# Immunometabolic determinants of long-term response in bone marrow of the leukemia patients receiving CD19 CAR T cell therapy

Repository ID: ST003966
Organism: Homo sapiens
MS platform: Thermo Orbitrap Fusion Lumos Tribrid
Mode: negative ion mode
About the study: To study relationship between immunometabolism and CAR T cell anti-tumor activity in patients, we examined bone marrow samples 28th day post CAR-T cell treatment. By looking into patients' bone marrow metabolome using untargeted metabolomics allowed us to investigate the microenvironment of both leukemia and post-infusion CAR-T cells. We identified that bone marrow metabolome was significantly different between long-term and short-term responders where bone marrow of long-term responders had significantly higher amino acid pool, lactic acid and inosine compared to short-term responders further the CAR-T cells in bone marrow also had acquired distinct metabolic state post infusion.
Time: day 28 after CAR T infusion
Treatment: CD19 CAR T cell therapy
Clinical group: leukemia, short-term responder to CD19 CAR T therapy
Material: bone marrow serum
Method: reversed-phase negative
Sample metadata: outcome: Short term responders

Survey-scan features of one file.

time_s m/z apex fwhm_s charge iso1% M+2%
559 481.050 3.8e5 41 - - -
559 409.012 7.5e5 55 - - -
559 473.043 3.6e5 53 - - -
560 397.223 1.3e6 2 - - -
560 356.979 5.9e5 13 - - -
560 463.040 4.6e5 64 - - -
560 449.043 4.6e5 60 - - -
560 441.036 4.3e5 59 - - -
561 340.985 6.3e5 23 - - -
561 453.036 4.4e5 45 - - -
561 581.025 2.8e5 9 - - -
561 360.992 7.0e5 30 - - -
561 595.022 3.6e5 84 - - -
561 320.979 3.1e5 11 - - -
561 194.988 2.5e5 4 - - -
561 519.047 2.5e5 4 - - -
562 372.991 9.0e5 32 - - -
562 419.014 8.6e5 48 - - -
562 432.993 7.8e5 44 - - -
562 464.999 7.6e5 45 - - -
562 441.018 6.9e5 56 - - -
562 388.986 5.4e5 33 - - -
562 445.049 3.0e5 21 - - -
562 749.573 2.7e5 12 - - -
562 611.034 2.6e5 4 - - -
562 407.033 4.1e5 61 - - -
562 368.979 3.8e5 27 - - -
562 403.038 2.5e5 5 - - -
563 494.325 7.4e5 13 - - -
563 460.987 3.7e5 22 - - -
563 571.002 3.5e5 14 - - -
563 129.936 2.9e5 6 - - -
563 431.052 2.8e5 21 - - -
563 435.045 2.5e5 5 - - -
563 317.023 2.3e5 3 - - -
564 439.020 7.9e5 41 - - -
564 501.018 6.7e5 54 - - -
564 493.030 6.3e5 48 - - -
564 412.986 5.1e5 38 - - -
564 451.021 8.1e5 55 - - -
